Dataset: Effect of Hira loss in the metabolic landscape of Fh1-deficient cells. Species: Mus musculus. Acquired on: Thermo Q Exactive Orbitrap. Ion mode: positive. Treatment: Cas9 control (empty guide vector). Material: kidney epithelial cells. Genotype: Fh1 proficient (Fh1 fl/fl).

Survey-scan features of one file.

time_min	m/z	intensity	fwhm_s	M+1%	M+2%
9.46	290.134	1.0e7	10	12	-
9.46	110.071	7.6e6	22	6	-
9.48	95.060	5.1e6	39	8	-
9.54	110.071	6.5e6	8	-	-
9.56	171.113	2.0e7	26	10	-
9.56	315.158	4.1e6	17	-	-
9.58	104.070	1.1e7	19	6	-
9.58	112.087	8.8e6	19	-	-
9.58	143.081	4.2e6	28	-	-
9.58	144.982	2.8e6	14	-	-
9.60	83.060	6.3e6	21	-	-
9.73	130.050	7.3e8	8	5	1
9.73	148.080	7.4e7	16	10	1
9.73	358.164	4.4e7	16	13	-
9.73	101.071	2.4e7	25	-	-
9.73	102.055	3.2e6	7	-	-
9.75	147.076	1.3e9	16	5	1
9.75	171.076	4.2e7	16	9	-
9.75	84.044	2.9e7	13	6	-
9.75	148.073	9.3e6	15	3	-
9.77	130.045	5.5e6	14	-	-
9.79	101.071	2.2e7	25	5	-
9.81	90.055	9.8e6	5	-	-
9.81	169.058	8.8e6	17	7	7
9.81	147.081	6.8e6	14	5	22
9.81	130.046	4.6e6	13	-	-
9.81	130.054	4.3e6	13	-	-
9.81	147.084	3.2e6	17	11	46
9.86	133.061	3.7e6	12	-	-
9.86	130.046	2.9e6	7	-	-
9.88	170.057	1.2e7	27	-	-
9.88	124.087	5.1e6	31	-	-
9.90	90.055	5.0e7	7	3	1
9.92	104.070	4.6e7	12	5	-
9.92	86.060	5.7e6	7	7	-
9.92	87.044	5.3e6	8	6	-
9.94	315.158	8.8e6	16	13	5
9.94	301.142	5.7e6	12	-	-
9.98	112.087	1.1e7	21	7	-
9.98	118.086	3.6e6	6	-	-
9.98	125.071	2.9e6	38	-	-
10.04	132.077	1.2e7	6	-	-
10.04	95.060	6.2e6	23	-	-
10.06	118.086	5.1e6	8	6	-
10.13	76.039	2.2e7	9	2	-
10.13	112.087	8.1e6	8	-	-
10.15	423.182	3.9e7	14	16	8
10.15	104.070	1.1e7	20	-	-
10.15	367.164	8.6e6	17	13	5
10.15	445.164	8.3e6	14	17	8
10.15	212.105	4.7e6	64	-	-
10.17	234.077	1.5e7	21	8	4
10.17	194.084	9.8e6	102	9	-
10.19	212.095	6.9e8	66	7	5
10.19	132.077	1.3e7	13	-	-
10.19	250.051	3.5e6	16	5	-
10.21	106.050	4.4e7	10	3	-
10.21	101.071	1.0e7	9	-	-
10.23	118.061	3.6e6	9	-	-
10.29	112.087	8.5e6	16	-	-
10.29	270.148	3.0e6	23	-	-
10.31	212.087	4.1e6	47	-	-
10.31	361.182	3.1e6	9	14	-
10.33	219.097	4.0e6	9	11	-
10.33	559.157	3.4e6	8	22	-
10.37	519.178	1.4e7	30	19	10
10.37	227.113	3.2e6	10	9	-
10.37	348.069	2.9e6	23	11	-
10.38	216.063	3.2e7	10	6	1
10.38	427.150	8.3e6	9	14	-
10.42	308.090	1.1e8	25	11	4
10.44	664.115	1.3e7	21	26	6
10.44	332.561	7.7e6	22	23	-
10.46	102.055	1.4e7	7	6	-
10.48	148.060	6.2e8	11	6	1
10.48	130.050	1.2e8	11	5	-
10.48	84.044	1.6e7	10	5	-
10.48	359.147	1.1e7	14	15	5
10.50	171.076	1.0e7	13	-	-
10.50	330.072	3.0e6	29	12	-
10.52	102.055	1.5e7	9	-	-
10.52	104.070	8.0e6	3	-	-
10.54	112.087	7.1e6	7	-	-
10.54	213.094	2.9e6	27	-	-
10.60	176.103	2.0e7	9	6	-
10.60	159.076	9.1e6	10	6	-
10.62	233.076	4.8e6	8	-	-
10.63	101.071	2.1e7	17	-	-
10.63	249.108	1.7e7	9	10	1
10.63	104.070	1.7e7	13	-	-
10.63	112.087	1.2e7	8	5	-
10.63	83.060	9.7e6	31	-	-
10.63	124.087	5.8e6	8	7	-
10.63	123.055	3.9e6	25	7	-
10.63	79.021	3.8e6	20	-	-
10.63	90.091	3.4e6	68	-	-
10.65	95.060	7.2e6	23	5	-
10.73	306.129	1.8e7	8	12	2
10.75	124.087	4.3e6	57	-	-
10.77	112.087	7.7e6	44	-	-
